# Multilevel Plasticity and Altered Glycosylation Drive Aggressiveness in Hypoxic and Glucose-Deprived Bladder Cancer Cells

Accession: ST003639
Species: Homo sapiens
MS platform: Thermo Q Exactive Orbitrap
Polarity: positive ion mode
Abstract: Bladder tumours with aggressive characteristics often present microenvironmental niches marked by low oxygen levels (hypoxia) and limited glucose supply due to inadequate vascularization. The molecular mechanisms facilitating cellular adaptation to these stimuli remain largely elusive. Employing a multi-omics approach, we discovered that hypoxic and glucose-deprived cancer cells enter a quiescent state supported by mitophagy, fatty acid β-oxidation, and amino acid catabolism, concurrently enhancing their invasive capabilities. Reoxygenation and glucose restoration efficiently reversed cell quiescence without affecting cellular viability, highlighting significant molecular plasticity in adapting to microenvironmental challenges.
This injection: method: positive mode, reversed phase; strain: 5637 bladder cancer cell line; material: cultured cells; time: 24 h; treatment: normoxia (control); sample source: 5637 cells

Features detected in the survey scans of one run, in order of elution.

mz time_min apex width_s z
209.1537 17.13 6.9e4 6 -
141.9644 17.16 1.5e5 5 -
247.2057 17.16 7.6e4 59 -
109.0111 17.16 7.5e4 40 -
195.9935 17.18 7.9e4 38 -
229.8930 17.18 7.3e4 15 -
184.9857 17.18 6.8e4 14 -
139.9878 17.20 8.4e4 10 -
98.5157 17.20 6.8e4 11 -
146.0389 17.20 6.4e4 13 -
113.9600 17.26 1.4e5 22 -
178.9908 17.26 8.1e4 40 -
101.9503 17.26 6.2e4 11 -
537.1656 17.26 5.9e4 9 -
150.9511 17.28 8.2e4 29 -
231.0552 17.28 7.8e4 17 -
111.0395 17.28 7.7e4 10 -
205.1587 17.28 7.1e4 8 -
98.5157 17.28 7.0e4 25 -
294.8627 17.28 6.7e4 14 -
99.0141 17.30 3.8e5 5 -
136.0052 17.30 1.1e5 26 -
130.9715 17.30 1.1e5 45 -
120.0283 17.30 7.7e4 42 -
151.0965 17.30 7.3e4 17 -
242.0346 17.30 6.3e4 17 -
99.0340 17.33 6.7e4 6 -
167.9539 17.35 8.5e4 31 -
264.8726 17.35 7.7e4 37 -
88.0238 17.35 7.3e4 23 -
160.9694 17.35 6.7e4 13 -
157.0111 17.37 8.8e4 36 -
133.9267 17.37 8.5e4 66 -
96.9612 17.37 7.8e4 37 -
109.0764 17.37 7.2e4 8 -
162.9835 17.37 6.2e4 32 -
100.0843 17.39 7.9e4 33 -
136.0166 17.41 2.0e5 28 -
186.0086 17.41 6.2e4 11 -
90.0088 17.45 2.0e5 9 -
146.9966 17.45 9.2e4 73 -
179.1431 17.45 7.2e4 64 -
265.9806 17.45 6.5e4 5 -
130.0434 17.47 9.8e4 11 -
112.0954 17.52 7.5e4 6 -
136.0837 17.52 7.1e4 9 -
111.0395 17.56 7.4e4 8 -
165.9829 17.56 6.6e4 10 -
132.9765 17.56 6.4e4 10 -
99.0142 17.58 3.1e5 5 -
111.0237 17.58 7.6e4 27 -
294.8628 17.60 6.1e4 6 -
124.0761 17.62 7.7e4 24 -
139.0942 17.64 7.1e4 24 -
103.0951 17.64 6.0e4 15 -
83.0611 17.64 5.8e4 10 -
99.0141 17.67 3.4e5 6 -
195.9490 17.67 8.6e4 10 -
102.0223 17.67 8.5e4 77 -
141.9540 17.69 9.0e4 23 -
196.0688 17.69 5.7e4 10 -
141.9645 17.73 1.6e5 22 -
109.0764 17.73 5.7e4 10 -
135.9804 17.75 2.1e5 10 -
113.9323 17.75 1.6e5 6 -
173.0136 17.77 6.8e4 14 -
528.4987 17.77 6.5e4 15 -
259.0500 17.79 7.0e4 65 -
183.0808 17.79 6.2e4 11 -
195.1379 17.81 7.0e4 17 -
121.9663 17.81 6.6e4 19 -
136.0125 17.86 8.6e4 18 -
117.1026 17.86 7.0e4 17 -
135.1015 17.86 6.4e4 15 -
119.0287 17.90 8.2e4 20 -
126.9723 17.90 6.7e4 8 -
